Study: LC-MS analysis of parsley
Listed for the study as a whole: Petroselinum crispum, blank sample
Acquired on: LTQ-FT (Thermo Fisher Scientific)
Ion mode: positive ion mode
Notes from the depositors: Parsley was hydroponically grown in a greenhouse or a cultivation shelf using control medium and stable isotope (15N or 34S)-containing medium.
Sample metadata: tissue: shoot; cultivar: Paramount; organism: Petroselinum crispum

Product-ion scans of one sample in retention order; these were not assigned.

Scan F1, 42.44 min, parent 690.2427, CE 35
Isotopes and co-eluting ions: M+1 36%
ms2 <- data.frame(Mz = c(270.1814, 271.1542, 420.3389, 421.2696, 559.3021, 541.3063, 288.2141, 272.2244, 422.2581, 289.2328, 542.2726, 560.3829, 403.3115, 558.4583),
  rel_int = c(999, 760, 580, 544, 468, 348, 224, 213, 175, 165, 158, 150, 146, 142))

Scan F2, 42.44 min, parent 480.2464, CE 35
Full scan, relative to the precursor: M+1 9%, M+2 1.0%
ms2 <- data.frame(Mz = c(420.4405, 462.4348, 466.4871, 246.0300, 461.5312, 434.1665, 303.0612, 465.3943, 328.3057, 415.0973, 463.4024, 451.9126, 415.9994, 448.7868),
  rel_int = c(999, 976, 400, 306, 276, 274, 250, 237, 199, 180, 179, 167, 167, 167))

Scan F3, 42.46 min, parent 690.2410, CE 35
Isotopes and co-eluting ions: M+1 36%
ms2 <- data.frame(Mz = c(270.1482, 271.1725, 421.2751, 420.2726, 559.2816, 541.3297, 288.1866, 272.1385, 403.2650, 422.3683, 289.1668, 542.3790, 560.3004, 385.1870),
  rel_int = c(999, 826, 647, 522, 470, 341, 247, 226, 175, 166, 161, 141, 138, 138))

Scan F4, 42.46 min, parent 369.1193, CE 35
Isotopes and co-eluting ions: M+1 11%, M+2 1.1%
ms2 <- data.frame(Mz = c(193.0936, 214.9524, 235.0847, 351.1984, 177.0454, 333.2416, 155.0574, 277.0434, 196.9697, 323.1415, 233.2003, 187.0774, 153.0471, 168.9709),
  rel_int = c(999, 766, 376, 323, 255, 204, 100, 91, 84, 60, 55, 54, 54, 54))

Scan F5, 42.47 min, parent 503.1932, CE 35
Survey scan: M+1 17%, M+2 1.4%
ms2 <- data.frame(Mz = c(323.2406, 371.2863, 311.2315, 485.3258, 341.2990, 317.2072, 335.2112, 445.2694, 467.3285, 443.1489, 275.1291, 356.1666, 401.1784, 441.2920),
  rel_int = c(999, 671, 557, 505, 342, 310, 278, 162, 160, 155, 135, 95, 84, 84))

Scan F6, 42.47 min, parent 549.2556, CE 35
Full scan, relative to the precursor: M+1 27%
ms2 <- data.frame(Mz = c(303.1016, 533.2446, 310.1781, 532.1367, 456.3549, 212.1425, 507.1533, 375.1389, 515.2255, 505.3058, 181.0739, 374.2006, 373.3485, 418.3376),
  rel_int = c(999, 784, 669, 536, 330, 312, 276, 270, 234, 216, 189, 188, 175, 160))

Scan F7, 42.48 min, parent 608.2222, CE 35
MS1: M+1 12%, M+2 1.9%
ms2 <- data.frame(Mz = c(591.4243, 393.1025, 590.5602, 205.0598, 247.0619, 429.0789, 289.0702, 428.4520, 589.5285, 375.1066, 271.1796, 180.9823, 410.2942, 571.2335),
  rel_int = c(999, 374, 311, 273, 217, 204, 166, 156, 130, 92, 89, 81, 72, 57))

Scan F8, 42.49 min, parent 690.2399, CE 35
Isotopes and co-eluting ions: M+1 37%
ms2 <- data.frame(Mz = c(270.1515, 271.1405, 421.2455, 420.2324, 559.2544, 541.2942, 288.1286, 272.2005, 289.1800, 422.3359, 542.3514, 403.3098, 560.3717, 402.2220),
  rel_int = c(999, 829, 548, 469, 468, 383, 272, 233, 193, 172, 171, 161, 158, 131))

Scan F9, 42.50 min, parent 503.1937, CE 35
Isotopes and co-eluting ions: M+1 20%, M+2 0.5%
ms2 <- data.frame(Mz = c(323.2655, 311.2368, 341.0849, 371.3387, 485.7585, 484.9803, 174.9968, 291.2530, 161.1243, 441.4248, 442.2475, 409.3347, 340.2525, 221.2684),
  rel_int = c(999, 445, 331, 263, 195, 183, 90, 69, 65, 63, 55, 52, 47, 46))

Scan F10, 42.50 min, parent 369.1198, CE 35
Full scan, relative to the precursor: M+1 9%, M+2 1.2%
ms2 <- data.frame(Mz = c(193.0537, 214.9789, 235.1311, 351.0913, 333.1929, 177.0869, 277.0273, 140.9719, 154.9851, 323.1285, 187.1192, 197.0761, 305.0371, 233.2544),
  rel_int = c(999, 637, 320, 303, 296, 174, 142, 99, 74, 68, 65, 61, 48, 45))

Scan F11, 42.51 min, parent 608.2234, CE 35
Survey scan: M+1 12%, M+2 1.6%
ms2 <- data.frame(Mz = c(591.3958, 393.1750, 289.1719, 204.9839, 428.9988, 247.0553, 375.1505, 411.0439, 589.4650, 590.5548, 271.0945, 181.0207, 564.0768, 360.3010),
  rel_int = c(999, 778, 550, 533, 530, 454, 278, 241, 229, 199, 174, 105, 96, 62))

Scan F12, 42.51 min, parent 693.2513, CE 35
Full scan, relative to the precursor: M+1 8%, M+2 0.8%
ms2 <- data.frame(Mz = c(270.1520, 271.1792, 272.1382, 422.2994, 560.3409, 421.3053, 542.2951, 420.2359, 288.2073, 559.4913, 289.1876, 404.2724, 541.3716, 386.2458),
  rel_int = c(999, 968, 733, 656, 633, 544, 493, 417, 284, 277, 207, 203, 184, 173))

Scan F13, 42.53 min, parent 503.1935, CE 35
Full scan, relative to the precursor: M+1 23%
ms2 <- data.frame(Mz = c(323.1928, 311.1835, 341.1911, 485.2865, 371.3260, 291.2227, 175.1078),
  rel_int = c(999, 418, 271, 167, 121, 120, 50))

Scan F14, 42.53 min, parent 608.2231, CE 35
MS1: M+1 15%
ms2 <- data.frame(Mz = c(591.4185, 393.0867, 590.3487, 205.0616, 428.8299, 289.0869, 589.2000, 375.1209, 247.0810, 411.0802, 271.0998, 445.3002, 446.0815, 576.0383),
  rel_int = c(999, 978, 461, 403, 381, 277, 275, 218, 203, 125, 105, 92, 84, 71))

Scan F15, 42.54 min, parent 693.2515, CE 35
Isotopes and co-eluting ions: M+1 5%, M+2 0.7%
ms2 <- data.frame(Mz = c(270.1763, 271.1641, 272.1696, 422.2719, 560.3086, 542.3004, 421.2743, 420.3440, 559.4153, 288.2170, 289.1942, 404.3180, 674.3384, 541.2894),
  rel_int = c(999, 897, 702, 657, 643, 550, 536, 385, 246, 233, 190, 184, 159, 151))

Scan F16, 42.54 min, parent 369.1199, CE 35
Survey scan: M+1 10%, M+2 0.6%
ms2 <- data.frame(Mz = c(193.0211, 215.0477, 235.1490, 351.0891, 333.0089, 277.1266, 155.0833, 177.0652, 197.0234, 323.1147, 136.9115, 233.0960, 168.9941),
  rel_int = c(999, 645, 363, 282, 205, 140, 97, 93, 65, 61, 60, 54, 47))

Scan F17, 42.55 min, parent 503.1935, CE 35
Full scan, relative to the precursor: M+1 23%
ms2 <- data.frame(Mz = c(324.3313, 312.1927, 486.2926, 323.3568, 342.1675, 341.1805, 311.2296, 160.9659, 175.1158, 162.1458, 372.2252, 495.1045, 291.3513, 435.3388),
  rel_int = c(999, 579, 472, 418, 320, 203, 184, 98, 95, 61, 58, 57, 56, 53))

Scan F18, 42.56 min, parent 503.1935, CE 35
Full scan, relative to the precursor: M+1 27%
ms2 <- data.frame(Mz = c(324.2191, 323.2482, 312.1377, 342.1378, 311.1391, 341.1366, 486.0512, 160.9528, 292.2687, 175.1081, 459.3006),
  rel_int = c(999, 459, 360, 246, 214, 180, 141, 107, 77, 64, 45))

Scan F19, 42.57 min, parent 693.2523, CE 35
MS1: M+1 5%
ms2 <- data.frame(Mz = c(270.1485, 271.1511, 560.3113, 272.2027, 422.2798, 421.3224, 542.3050, 420.2939, 288.1797, 289.2380, 541.3979, 404.2900, 559.3196, 561.3464),
  rel_int = c(999, 917, 673, 662, 605, 575, 508, 359, 273, 206, 201, 173, 153, 147))

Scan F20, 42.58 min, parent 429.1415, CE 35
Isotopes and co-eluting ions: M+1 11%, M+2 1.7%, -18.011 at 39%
ms2 <- data.frame(Mz = c(410.2566, 411.3942, 385.2028, 393.3954, 253.1477, 264.9442, 417.4337, 339.6816, 189.1962, 294.0073, 355.3538, 412.4728, 384.1997, 365.2115),
  rel_int = c(999, 700, 352, 323, 264, 264, 211, 176, 176, 152, 151, 151, 151, 150))

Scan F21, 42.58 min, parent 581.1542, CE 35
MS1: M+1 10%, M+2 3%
ms2 <- data.frame(Mz = c(287.1057, 449.1433),
  rel_int = c(999, 470))

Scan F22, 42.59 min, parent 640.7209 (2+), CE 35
ms2 <- data.frame(Mz = c(622.3340, 302.1292, 301.1879, 420.2515, 604.2758, 287.2867, 478.3057, 464.0824, 477.3578, 623.4814, 618.3900, 463.1938, 442.0923, 1058.5094),
  rel_int = c(999, 605, 501, 202, 196, 103, 80, 74, 71, 62, 54, 51, 49, 47))

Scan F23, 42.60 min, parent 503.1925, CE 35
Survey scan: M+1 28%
ms2 <- data.frame(Mz = c(324.1537, 323.1699, 312.1909, 311.1992, 342.2028, 341.1192, 486.3060, 161.0906, 176.0831, 292.2234, 291.2385, 175.0593, 485.4164, 217.0437),
  rel_int = c(999, 750, 386, 290, 279, 192, 157, 100, 75, 71, 68, 67, 59, 58))

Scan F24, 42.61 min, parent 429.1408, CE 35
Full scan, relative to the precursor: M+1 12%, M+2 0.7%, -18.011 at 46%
ms2 <- data.frame(Mz = c(385.1619, 253.1349, 238.0125, 401.2400, 411.3654, 317.3212, 243.0999, 351.3646, 369.3072, 340.2612, 222.0619),
  rel_int = c(999, 950, 771, 506, 470, 327, 301, 297, 295, 267, 267))

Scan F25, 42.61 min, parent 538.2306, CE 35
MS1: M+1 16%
ms2 <- data.frame(Mz = c(503.0781, 341.1238, 323.2289, 311.0769, 359.0841, 502.2723, 520.3520, 358.3936),
  rel_int = c(999, 264, 225, 214, 137, 120, 61, 46))

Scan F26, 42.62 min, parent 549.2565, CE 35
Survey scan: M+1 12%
ms2 <- data.frame(Mz = c(301.1736, 531.2863, 530.4317, 373.2504, 211.0394, 387.3673, 324.0024, 402.3542, 503.2937, 193.1863, 310.8354, 538.2947, 513.3227, 470.3052),
  rel_int = c(999, 545, 356, 322, 274, 250, 211, 179, 160, 137, 133, 115, 111, 111))

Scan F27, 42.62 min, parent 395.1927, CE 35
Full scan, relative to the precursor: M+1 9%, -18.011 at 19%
ms2 <- data.frame(Mz = c(377.2014, 291.1984, 351.4057, 307.8237, 289.2933, 372.1070, 335.0648, 381.1504, 267.0370, 219.2565, 359.1775, 198.0888, 331.4004, 364.3002),
  rel_int = c(999, 354, 268, 223, 220, 213, 182, 154, 154, 142, 134, 128, 121, 121))

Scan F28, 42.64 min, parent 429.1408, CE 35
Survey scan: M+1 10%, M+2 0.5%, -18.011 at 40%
ms2 <- data.frame(Mz = c(411.2881, 410.3107, 385.3913, 419.9014, 382.4652, 414.1788, 384.4450, 305.1589, 367.2582, 287.9772, 381.2780, 401.3650, 355.0985, 386.1494),
  rel_int = c(999, 737, 329, 328, 311, 299, 259, 244, 192, 174, 156, 137, 135, 128))

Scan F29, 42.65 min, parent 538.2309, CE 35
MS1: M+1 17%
ms2 <- data.frame(Mz = c(502.9391, 341.0543, 311.2222, 323.2510, 358.9626),
  rel_int = c(999, 283, 211, 165, 148))

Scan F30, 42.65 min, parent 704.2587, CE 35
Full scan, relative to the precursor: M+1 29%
ms2 <- data.frame(Mz = c(434.2638, 572.3016, 284.2459, 302.2877, 554.2867, 416.2690, 271.1108, 260.1218),
  rel_int = c(999, 316, 213, 191, 121, 102, 78, 41))
